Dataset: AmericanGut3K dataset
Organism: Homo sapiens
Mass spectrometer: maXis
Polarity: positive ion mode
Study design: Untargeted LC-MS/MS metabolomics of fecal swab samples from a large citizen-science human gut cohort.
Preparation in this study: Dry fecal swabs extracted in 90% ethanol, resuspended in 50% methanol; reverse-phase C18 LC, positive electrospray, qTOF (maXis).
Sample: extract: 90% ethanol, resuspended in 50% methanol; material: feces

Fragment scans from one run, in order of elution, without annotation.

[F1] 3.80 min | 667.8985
BEGIN PEAKS
89.0606 (50)
117.0920 (8)
133.0853 (40)
144.0751 (10)
166.0894 (7)
177.1105 (27)
188.1039 (10)
199.1286 (11)
210.1164 (8)
212.0681 (7)
221.1396 (15)
237.0731 (10)
254.1362 (7)
295.6964 (7)
656.9045 (30)
657.4092 (11)
659.3848 (23)
659.8858 (17)
660.3853 (10)
665.4176 (26)
665.9272 (16)
667.8968 (100)
END PEAKS

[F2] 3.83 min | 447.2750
BEGIN PEAKS
80.0548 (14)
88.0467 (6)
89.0606 (55)
98.0692 (4)
102.0667 (31)
111.0714 (4)
124.0807 (28)
133.0873 (58)
146.0915 (18)
155.0984 (15)
159.0978 (5)
166.0881 (5)
168.1003 (6)
175.0966 (5)
177.1101 (33)
188.1013 (9)
199.1257 (18)
221.1346 (16)
239.1537 (6)
275.1072 (6)
387.1230 (6)
445.2027 (100)
END PEAKS

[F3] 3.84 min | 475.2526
BEGIN PEAKS
87.0451 (1)
89.0602 (16)
90.0637 (2)
124.0810 (6)
133.0856 (14)
144.0766 (7)
155.0995 (3)
166.0914 (6)
177.1125 (7)
188.1034 (5)
199.1099 (2)
210.1150 (4)
221.1385 (7)
232.1324 (3)
233.7852 (1)
254.1415 (2)
257.8143 (1)
258.1533 (1)
265.1602 (2)
276.1603 (2)
279.8163 (1)
475.2510 (100)
END PEAKS

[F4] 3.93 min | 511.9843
BEGIN PEAKS
89.0603 (66)
102.0685 (26)
124.0788 (12)
125.0957 (10)
133.0857 (62)
146.0925 (13)
155.0983 (29)
166.0922 (18)
177.1121 (28)
188.0994 (19)
193.1128 (12)
197.1184 (10)
210.1161 (15)
215.1260 (100)
216.1309 (11)
221.1376 (15)
235.7940 (10)
254.1424 (10)
259.1525 (12)
389.1709 (10)
479.2848 (26)
497.2951 (15)
END PEAKS

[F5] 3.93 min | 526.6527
BEGIN PEAKS
80.0553 (7)
89.0603 (61)
103.0406 (6)
124.0806 (12)
133.0858 (100)
144.0764 (6)
146.0919 (10)
155.0985 (15)
166.0881 (19)
177.1124 (47)
188.1040 (12)
190.1265 (13)
199.1216 (15)
215.1269 (28)
216.1292 (6)
221.1395 (22)
232.1302 (8)
243.1547 (9)
265.1635 (8)
269.1203 (8)
435.2594 (6)
519.3170 (6)
END PEAKS

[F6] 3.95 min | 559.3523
BEGIN PEAKS
89.0606 (12)
133.0851 (9)
166.0886 (2)
177.1130 (5)
189.1108 (2)
197.1180 (3)
215.1272 (100)
216.1302 (10)
259.1530 (13)
260.1583 (4)
303.1796 (14)
347.2033 (6)
348.2094 (3)
523.3118 (19)
524.3156 (5)
541.3233 (25)
542.3290 (6)
557.3029 (3)
557.6456 (3)
559.3505 (19)
END PEAKS

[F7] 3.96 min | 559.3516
BEGIN PEAKS
89.0607 (7)
133.0849 (7)
177.1125 (4)
197.1156 (4)
215.1264 (100)
216.1267 (12)
221.1355 (3)
259.1522 (11)
303.1787 (17)
304.1779 (3)
347.2036 (5)
391.2384 (2)
435.2581 (3)
523.3109 (22)
524.3107 (7)
525.3105 (2)
541.2642 (3)
541.3204 (23)
542.3286 (6)
557.3115 (8)
557.6604 (5)
559.3549 (9)
END PEAKS

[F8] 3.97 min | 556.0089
BEGIN PEAKS
89.0596 (43)
124.0811 (26)
125.0931 (9)
133.0854 (59)
144.0772 (21)
146.0904 (10)
166.0878 (17)
177.1115 (22)
178.1127 (8)
188.1023 (21)
199.1255 (19)
215.1265 (100)
216.1280 (14)
221.1373 (19)
232.1289 (13)
254.1408 (8)
259.1531 (11)
265.1631 (10)
303.1785 (13)
347.2031 (8)
523.3127 (17)
541.3245 (12)
END PEAKS

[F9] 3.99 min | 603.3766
BEGIN PEAKS
89.0600 (8)
125.0949 (3)
133.0858 (5)
177.1118 (3)
189.1100 (3)
197.1162 (5)
215.1273 (100)
216.1300 (12)
217.1316 (2)
241.1429 (3)
259.1533 (12)
260.1587 (3)
303.1790 (12)
304.1832 (3)
347.2019 (5)
567.3385 (16)
568.3413 (4)
585.3513 (16)
586.3522 (6)
603.3786 (21)
END PEAKS

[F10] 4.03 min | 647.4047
BEGIN PEAKS
89.0603 (10)
133.0851 (14)
134.0906 (3)
177.1138 (3)
189.1106 (2)
197.1153 (7)
215.1273 (100)
216.1298 (9)
221.1343 (2)
241.1401 (5)
259.1533 (20)
285.1637 (3)
303.1789 (15)
304.1842 (4)
347.2023 (5)
391.2303 (3)
463.2479 (2)
611.3644 (13)
612.3690 (3)
629.3762 (14)
630.3691 (6)
647.4022 (26)
END PEAKS

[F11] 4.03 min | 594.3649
BEGIN PEAKS
80.0564 (12)
87.0423 (15)
89.0608 (79)
102.0685 (14)
117.0885 (20)
124.0835 (20)
131.0700 (9)
133.0863 (100)
144.0775 (10)
146.0920 (10)
155.0981 (22)
168.1045 (29)
177.1122 (78)
199.1238 (40)
210.1133 (12)
219.1143 (9)
221.1118 (13)
221.1366 (37)
243.1463 (13)
287.1741 (12)
327.1913 (9)
591.3140 (9)
END PEAKS

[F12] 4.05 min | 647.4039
BEGIN PEAKS
89.0601 (6)
125.0933 (3)
131.0708 (2)
133.0838 (3)
177.1071 (4)
197.1183 (13)
210.1107 (2)
215.1274 (100)
216.1287 (15)
221.1382 (3)
241.1434 (4)
259.1528 (19)
303.1800 (15)
347.2128 (4)
348.2103 (3)
391.2330 (4)
611.3583 (8)
612.3555 (2)
629.3742 (8)
630.3738 (4)
645.0129 (4)
647.4048 (27)
END PEAKS

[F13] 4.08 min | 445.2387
BEGIN PEAKS
111.0404 (5)
114.9644 (6)
118.0441 (5)
145.0525 (7)
151.9828 (5)
163.0811 (6)
173.0942 (7)
188.1034 (6)
207.0410 (7)
239.1456 (6)
264.1444 (5)
320.1310 (5)
320.9142 (8)
321.1092 (5)
337.0033 (6)
373.1475 (5)
386.1301 (5)
400.9660 (6)
409.1955 (7)
413.6959 (8)
443.1701 (6)
445.2437 (100)
END PEAKS

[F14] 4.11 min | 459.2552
BEGIN PEAKS
89.0613 (3)
117.0932 (2)
119.0882 (4)
133.0889 (4)
135.0424 (2)
185.0959 (2)
199.1279 (3)
205.1200 (3)
261.1408 (2)
266.1273 (2)
295.0791 (2)
305.1639 (2)
315.9593 (4)
332.9991 (2)
335.8169 (2)
339.9116 (2)
393.1301 (2)
399.2114 (2)
437.2479 (2)
455.0276 (3)
457.2180 (2)
459.2552 (100)
END PEAKS

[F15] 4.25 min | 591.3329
BEGIN PEAKS
89.0602 (7)
102.0687 (1)
117.0902 (2)
131.0673 (1)
133.0877 (10)
146.0921 (1)
155.1010 (6)
177.1106 (3)
199.0274 (1)
199.1311 (15)
200.1320 (3)
201.1397 (1)
221.1369 (3)
235.1092 (2)
243.1636 (1)
306.9528 (1)
353.1363 (1)
513.2653 (1)
588.3268 (1)
588.3842 (3)
589.3277 (4)
591.3344 (100)
END PEAKS

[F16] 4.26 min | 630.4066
BEGIN PEAKS
89.0606 (12)
102.0707 (3)
117.0893 (4)
133.0833 (12)
142.0417 (5)
155.1005 (4)
160.9963 (4)
177.1096 (15)
188.0970 (3)
199.1059 (4)
199.1324 (100)
200.1321 (7)
210.1128 (6)
272.8247 (4)
282.2111 (4)
309.1742 (4)
316.8506 (4)
331.2128 (5)
406.2267 (4)
595.3716 (7)
596.3680 (8)
630.4068 (64)
END PEAKS

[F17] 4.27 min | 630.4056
BEGIN PEAKS
87.0439 (3)
89.0601 (26)
102.0693 (7)
117.0925 (6)
133.0851 (13)
134.0874 (3)
146.0919 (6)
155.0987 (4)
177.1096 (7)
183.0749 (3)
199.1327 (100)
200.1369 (10)
212.1443 (3)
221.1361 (4)
243.1545 (6)
265.1697 (4)
327.2026 (4)
336.6962 (3)
507.3065 (5)
595.3745 (9)
596.3792 (6)
630.4039 (37)
END PEAKS

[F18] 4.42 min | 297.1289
BEGIN PEAKS
113.0958 (12)
117.0905 (7)
133.0338 (6)
135.1165 (7)
152.8877 (6)
153.1327 (11)
160.9255 (13)
199.1106 (6)
212.0936 (12)
213.0042 (6)
235.1290 (16)
236.1358 (6)
236.1703 (7)
237.1122 (11)
237.1466 (12)
238.1082 (6)
239.2294 (9)
265.0103 (10)
278.2209 (6)
279.1400 (7)
295.1558 (100)
END PEAKS

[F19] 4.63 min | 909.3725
BEGIN PEAKS
89.0587 (11)
193.0506 (17)
249.1584 (14)
309.1902 (10)
361.1850 (11)
430.0542 (13)
459.1741 (10)
518.1697 (13)
538.3366 (12)
610.2071 (11)
668.2794 (13)
748.3136 (11)
779.3010 (12)
833.8536 (10)
840.7909 (11)
847.1617 (10)
849.3768 (11)
861.8117 (11)
905.4192 (17)
906.4228 (23)
907.4957 (10)
909.3826 (100)
END PEAKS

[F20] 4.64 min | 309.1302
BEGIN PEAKS
79.0562 (5)
107.0826 (9)
115.0368 (5)
125.0934 (6)
127.1036 (5)
134.9953 (7)
137.0662 (7)
167.1044 (5)
175.1089 (4)
177.0971 (5)
185.1333 (5)
213.1282 (7)
216.1134 (6)
217.0542 (5)
226.1684 (5)
232.9971 (7)
235.1166 (5)
249.1151 (22)
255.1139 (6)
285.1270 (6)
307.1564 (8)
309.1277 (100)
END PEAKS

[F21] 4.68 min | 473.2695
BEGIN PEAKS
109.1018 (6)
119.0497 (5)
133.0656 (5)
133.1021 (6)
157.0733 (7)
278.0620 (5)
324.0827 (9)
331.2039 (5)
372.2667 (5)
383.1980 (7)
390.0977 (6)
397.2361 (5)
399.2049 (7)
405.0287 (6)
409.1739 (5)
414.2483 (7)
434.0891 (7)
439.0555 (6)
441.1451 (6)
447.5385 (6)
453.3122 (5)
473.2728 (100)
END PEAKS

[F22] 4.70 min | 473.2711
BEGIN PEAKS
135.0820 (4)
139.0551 (5)
171.1075 (6)
193.0867 (5)
215.0105 (4)
222.9770 (6)
235.1675 (6)
269.9767 (5)
281.8219 (7)
315.1327 (6)
326.1417 (4)
336.1713 (5)
339.1834 (6)
353.1857 (6)
365.1427 (5)
386.1133 (5)
403.9911 (5)
404.1014 (6)
429.1750 (4)
429.2571 (5)
470.7660 (5)
473.2736 (100)
END PEAKS

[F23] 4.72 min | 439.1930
BEGIN PEAKS
95.0466 (6)
100.0840 (6)
109.0982 (6)
117.0792 (9)
121.0670 (11)
132.0777 (7)
135.0799 (6)
161.1362 (6)
180.1364 (6)
181.1623 (9)
220.0087 (8)
225.1919 (12)
229.1369 (8)
273.1459 (6)
298.9217 (8)
317.1325 (8)
317.9469 (7)
319.1643 (8)
338.1938 (8)
379.1680 (12)
381.1931 (6)
439.1972 (100)
END PEAKS

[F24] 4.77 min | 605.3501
BEGIN PEAKS
81.0692 (5)
89.0610 (8)
102.0755 (4)
129.0699 (4)
133.0832 (7)
146.0925 (4)
177.1149 (5)
184.1257 (4)
185.1389 (5)
228.7900 (4)
251.0779 (4)
257.8228 (5)
259.2380 (5)
347.6768 (4)
471.2305 (4)
523.2819 (9)
527.2458 (7)
528.2458 (5)
547.6321 (4)
549.2328 (4)
555.1678 (5)
605.3527 (100)
END PEAKS

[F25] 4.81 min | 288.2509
BEGIN PEAKS
88.0771 (8)
109.1000 (4)
118.0667 (4)
134.9377 (4)
135.0779 (4)
147.0852 (3)
151.1467 (4)
159.1122 (3)
195.1358 (4)
199.1333 (4)
205.1138 (4)
206.1272 (3)
227.1948 (3)
228.0172 (4)
228.2348 (4)
242.2500 (12)
244.2250 (3)
246.0792 (6)
254.1256 (5)
270.2433 (6)
286.1057 (3)
288.2521 (100)
END PEAKS

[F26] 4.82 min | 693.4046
BEGIN PEAKS
144.0764 (4)
167.0684 (5)
178.1146 (4)
243.2986 (4)
284.6915 (5)
362.7309 (4)
401.3421 (5)
441.2469 (4)
484.5761 (5)
519.3663 (4)
564.7158 (4)
603.2759 (4)
619.0197 (4)
635.3898 (4)
649.2404 (4)
662.2683 (5)
666.3644 (4)
689.4478 (4)
691.2652 (7)
691.3779 (4)
691.8818 (4)
693.4031 (100)
END PEAKS

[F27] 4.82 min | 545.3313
BEGIN PEAKS
89.0625 (12)
103.0740 (7)
117.0896 (15)
124.0830 (8)
157.1296 (7)
166.0873 (7)
175.1223 (10)
176.1333 (8)
235.1234 (7)
263.1500 (8)
279.0536 (7)
310.1276 (7)
343.1845 (7)
373.2459 (9)
399.7048 (11)
420.9742 (8)
422.1998 (8)
466.3470 (7)
497.0489 (8)
543.2148 (8)
543.3275 (7)
545.3291 (100)
END PEAKS

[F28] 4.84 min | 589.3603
BEGIN PEAKS
138.0505 (5)
142.0739 (6)
143.0849 (6)
145.1001 (6)
151.1025 (6)
155.0669 (6)
199.1290 (6)
225.1843 (15)
225.2163 (6)
226.1855 (6)
227.1421 (6)
243.1822 (7)
245.1579 (9)
263.1256 (5)
299.1583 (6)
305.1690 (7)
355.1662 (7)
528.6503 (5)
558.0135 (8)
569.3783 (7)
586.3203 (9)
589.3552 (100)
END PEAKS

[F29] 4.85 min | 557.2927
BEGIN PEAKS
153.1252 (6)
177.1070 (8)
188.1065 (7)
219.1309 (5)
225.1824 (7)
233.1676 (11)
241.1813 (4)
255.1595 (6)
315.1645 (7)
315.1922 (5)
489.3120 (5)
497.2148 (8)
510.1690 (7)
523.2737 (5)
524.1212 (6)
532.3181 (5)
538.3474 (5)
554.2803 (11)
555.1887 (9)
555.2473 (12)
555.2816 (10)
557.2974 (100)
END PEAKS

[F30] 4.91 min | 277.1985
BEGIN PEAKS
85.1054 (5)
118.0016 (5)
141.1252 (4)
151.0938 (3)
171.0127 (4)
171.1362 (100)
171.1902 (5)
172.1426 (10)
190.1010 (5)
245.0661 (7)
254.0103 (3)
267.8627 (4)
268.0313 (5)
END PEAKS

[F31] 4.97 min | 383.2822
BEGIN PEAKS
171.1375 (100)
172.1411 (14)
365.2536 (11)
366.2576 (2)
END PEAKS

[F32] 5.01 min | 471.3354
BEGIN PEAKS
89.0608 (2)
133.0852 (4)
171.1371 (100)
172.1403 (10)
453.3058 (18)
454.3092 (4)
471.3341 (3)
END PEAKS

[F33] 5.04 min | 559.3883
BEGIN PEAKS
89.0599 (4)
133.0857 (6)
171.1373 (100)
172.1406 (10)
177.1103 (3)
541.3582 (24)
542.3616 (7)
559.3881 (15)
END PEAKS

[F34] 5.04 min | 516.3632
BEGIN PEAKS
89.0603 (4)
133.0853 (4)
171.1373 (100)
172.1405 (11)
177.1112 (2)
497.3316 (19)
498.3356 (5)
514.3582 (24)
END PEAKS

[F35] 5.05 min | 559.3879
BEGIN PEAKS
89.0602 (5)
133.0851 (6)
171.1373 (100)
172.1408 (11)
177.1111 (3)
541.3578 (24)
542.3618 (7)
559.3876 (16)
END PEAKS

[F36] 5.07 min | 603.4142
BEGIN PEAKS
89.0604 (5)
133.0854 (6)
171.1374 (100)
172.1405 (11)
177.1109 (3)
303.2159 (2)
585.3845 (22)
586.3873 (7)
603.4146 (24)
END PEAKS

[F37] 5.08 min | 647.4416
BEGIN PEAKS
89.0598 (5)
133.0857 (8)
171.1373 (100)
172.1406 (11)
177.1109 (4)
629.4111 (20)
630.4142 (7)
647.4410 (33)
END PEAKS

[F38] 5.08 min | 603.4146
BEGIN PEAKS
89.0604 (6)
133.0855 (7)
171.1373 (100)
172.1403 (10)
177.1109 (3)
585.3848 (16)
586.3875 (5)
603.4150 (16)
END PEAKS

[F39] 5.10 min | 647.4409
BEGIN PEAKS
89.0605 (6)
133.0851 (7)
171.1373 (100)
172.1410 (11)
177.1113 (3)
507.2787 (2)
629.4104 (13)
630.4172 (6)
647.4405 (20)
END PEAKS

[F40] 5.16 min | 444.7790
BEGIN PEAKS
89.0625 (7)
102.0663 (3)
119.0859 (2)
127.1118 (4)
133.0838 (13)
147.1153 (4)
166.0852 (3)
171.1374 (100)
172.1410 (12)
177.1149 (8)
210.1196 (4)
373.2107 (2)
436.7668 (4)
END PEAKS

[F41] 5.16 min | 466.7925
BEGIN PEAKS
81.0710 (3)
89.0600 (5)
102.0696 (2)
127.1109 (6)
131.0683 (3)
133.0900 (3)
156.1028 (2)
171.1371 (100)
172.1396 (14)
174.1074 (2)
177.1168 (5)
199.1273 (5)
229.1522 (2)
276.1451 (2)
295.1757 (4)
349.2029 (3)
384.2239 (3)
391.1500 (3)
407.2004 (3)
409.2099 (2)
414.1644 (2)
458.2778 (5)
END PEAKS

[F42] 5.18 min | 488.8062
BEGIN PEAKS
80.0550 (5)
89.0619 (8)
103.0778 (4)
133.0850 (11)
155.0999 (5)
171.1096 (5)
171.1371 (100)
172.1384 (11)
177.1141 (9)
199.1248 (8)
207.1321 (5)
215.1539 (4)
252.1485 (5)
307.1926 (7)
337.0977 (5)
427.2417 (5)
435.1604 (7)
437.1764 (6)
443.1634 (6)
457.2808 (5)
473.1556 (10)
485.7723 (5)
END PEAKS

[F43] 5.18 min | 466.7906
BEGIN PEAKS
89.0588 (7)
107.0711 (5)
127.1085 (7)
133.0873 (8)
171.1379 (100)
172.1181 (4)
172.1443 (10)
177.1139 (8)
178.1132 (9)
210.1206 (5)
251.1524 (5)
293.1976 (4)
303.2147 (7)
326.2051 (5)
370.2361 (5)
373.1384 (6)
388.2431 (5)
391.1426 (17)
407.2063 (9)
411.1581 (4)
414.1596 (11)
415.2037 (4)
END PEAKS

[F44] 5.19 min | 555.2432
BEGIN PEAKS
89.0594 (4)
115.0511 (4)
117.0699 (4)
131.0833 (15)
145.0996 (7)
171.1135 (4)
171.1371 (23)
173.1300 (24)
174.1330 (6)
219.1190 (4)
289.1465 (10)
373.2029 (6)
375.1787 (4)
433.2139 (10)
435.1979 (7)
493.2416 (17)
494.2415 (5)
495.2196 (14)
496.2207 (8)
552.2592 (4)
553.2609 (100)
555.2413 (84)
END PEAKS

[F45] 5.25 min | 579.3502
BEGIN PEAKS
89.0629 (4)
98.9849 (100)
102.0698 (3)
105.0700 (4)
115.0766 (4)
155.1016 (4)
161.1364 (4)
171.1382 (13)
195.1397 (4)
251.1659 (8)
255.1613 (6)
266.2655 (4)
267.1745 (11)
295.2312 (4)
314.1935 (4)
400.2040 (4)
401.2901 (7)
463.2273 (4)
481.3492 (4)
483.2894 (4)
540.3517 (5)
577.3307 (9)
END PEAKS

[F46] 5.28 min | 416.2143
BEGIN PEAKS
119.0854 (100)
120.0877 (10)
135.0794 (14)
281.1358 (3)
END PEAKS

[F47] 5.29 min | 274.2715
BEGIN PEAKS
105.0694 (4)
106.0828 (3)
212.1987 (38)
213.2001 (8)
214.1932 (3)
214.8836 (2)
220.0149 (4)
246.2418 (7)
255.2549 (2)
256.2598 (3)
274.2719 (100)
END PEAKS

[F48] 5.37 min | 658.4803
BEGIN PEAKS
89.0599 (19)
99.0804 (10)
115.0779 (10)
117.0906 (100)
133.0856 (12)
175.1311 (69)
176.1243 (8)
185.1696 (8)
189.1667 (8)
190.9701 (8)
197.1525 (10)
231.1669 (8)
233.1763 (48)
291.2121 (14)
349.2605 (9)
350.2847 (9)
425.3076 (15)
496.7542 (8)
573.1401 (8)
655.2942 (8)
655.3250 (26)
658.4865 (14)
END PEAKS

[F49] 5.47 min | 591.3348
BEGIN PEAKS
98.9870 (5)
118.0848 (4)
153.0854 (3)
166.0921 (2)
171.1366 (4)
172.1420 (4)
221.0784 (2)
221.1418 (2)
223.7984 (2)
231.0632 (2)
252.1334 (2)
333.2112 (2)
368.2628 (2)
391.2335 (2)
423.9389 (2)
545.3245 (4)
559.8268 (2)
586.7341 (4)
588.3774 (4)
589.3179 (3)
589.3564 (3)
591.3339 (100)
END PEAKS

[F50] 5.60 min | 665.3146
BEGIN PEAKS
81.0718 (18)
131.0703 (14)
133.0888 (20)
147.1180 (17)
171.1154 (13)
177.1201 (17)
209.1535 (16)
228.2079 (23)
335.1614 (21)
359.2228 (18)
425.2295 (15)
426.2358 (17)
485.2585 (14)
487.2680 (14)
545.2714 (35)
545.3120 (15)
605.2978 (49)
605.3618 (13)
606.3051 (16)
607.3080 (15)
662.4339 (24)
665.3185 (100)
END PEAKS

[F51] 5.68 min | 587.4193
BEGIN PEAKS
89.0602 (6)
133.0851 (5)
177.1107 (2)
199.1685 (100)
200.1723 (12)
569.3895 (15)
570.3948 (4)
587.4186 (10)
END PEAKS

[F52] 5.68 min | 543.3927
BEGIN PEAKS
89.0596 (3)
133.0856 (4)
199.1686 (100)
200.1718 (13)
525.3633 (17)
526.3665 (5)
543.3922 (8)
END PEAKS

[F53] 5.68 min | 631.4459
BEGIN PEAKS
89.0607 (5)
133.0848 (6)
177.1121 (2)
199.1685 (100)
200.1721 (12)
613.4153 (13)
614.4168 (4)
631.4456 (17)
END PEAKS

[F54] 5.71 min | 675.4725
BEGIN PEAKS
89.0600 (5)
133.0856 (8)
177.1107 (3)
199.1684 (100)
200.1717 (13)
657.4426 (9)
658.4448 (4)
675.4721 (17)
END PEAKS

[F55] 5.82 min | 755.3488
BEGIN PEAKS
133.0871 (7)
169.0987 (7)
253.1900 (9)
261.1560 (6)
313.2184 (12)
453.2613 (9)
455.2414 (7)
513.2868 (10)
573.2759 (7)
575.2853 (8)
633.3335 (7)
635.3103 (17)
672.5020 (12)
693.3447 (13)
694.3391 (12)
695.3200 (17)
696.3372 (10)
711.4432 (7)
751.3920 (15)
752.3969 (22)
753.3672 (100)
755.3515 (73)
END PEAKS

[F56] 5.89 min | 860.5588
BEGIN PEAKS
133.0855 (15)
171.1368 (83)
172.1354 (11)
199.1381 (15)
215.1284 (15)
216.1340 (10)
259.1519 (10)
297.2516 (7)
303.1748 (7)
303.2119 (7)
683.4289 (6)
776.5626 (11)
776.6190 (9)
777.5710 (13)
778.5793 (10)
781.5294 (100)
782.5411 (53)
783.5431 (14)
857.4417 (12)
858.3911 (7)
858.4274 (6)
860.5633 (69)
END PEAKS

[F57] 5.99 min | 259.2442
BEGIN PEAKS
163.1335 (2)
212.2358 (19)
213.2339 (3)
230.2461 (100)
231.2518 (16)
240.2309 (50)
241.2342 (4)
259.2446 (38)
END PEAKS

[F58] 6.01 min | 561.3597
BEGIN PEAKS
87.0437 (2)
89.0619 (9)
121.0629 (3)
133.0845 (4)
137.0981 (2)
177.1093 (5)
213.1419 (3)
243.1548 (3)
375.2007 (2)
425.2969 (2)
442.2784 (2)
479.3060 (2)
499.2814 (2)
501.3344 (2)
512.2673 (3)
512.3256 (20)
512.8245 (10)
513.3270 (9)
525.3053 (3)
558.3625 (5)
559.3824 (5)
561.3611 (100)
END PEAKS

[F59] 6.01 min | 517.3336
BEGIN PEAKS
131.0875 (4)
133.0848 (4)
188.1007 (3)
203.1795 (4)
230.2468 (4)
243.2157 (3)
258.2410 (7)
261.2164 (4)
381.2655 (4)
383.2379 (2)
395.2250 (3)
431.1631 (3)
441.2909 (2)
443.2666 (3)
457.3075 (4)
465.8190 (4)
468.2944 (19)
468.8038 (10)
469.2995 (5)
514.3007 (4)
515.2990 (4)
517.3333 (100)
END PEAKS

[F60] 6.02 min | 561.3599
BEGIN PEAKS
89.0605 (6)
133.0854 (3)
177.1090 (16)
188.0988 (4)
213.1819 (5)
221.1290 (4)
240.2392 (3)
304.6903 (3)
410.9273 (3)
491.0635 (3)
501.8363 (4)
509.8510 (5)
510.3535 (4)
512.3239 (36)
512.8263 (26)
513.3243 (5)
519.8201 (3)
558.3246 (6)
558.3694 (10)
559.3332 (3)
559.3853 (12)
561.3608 (100)
END PEAKS
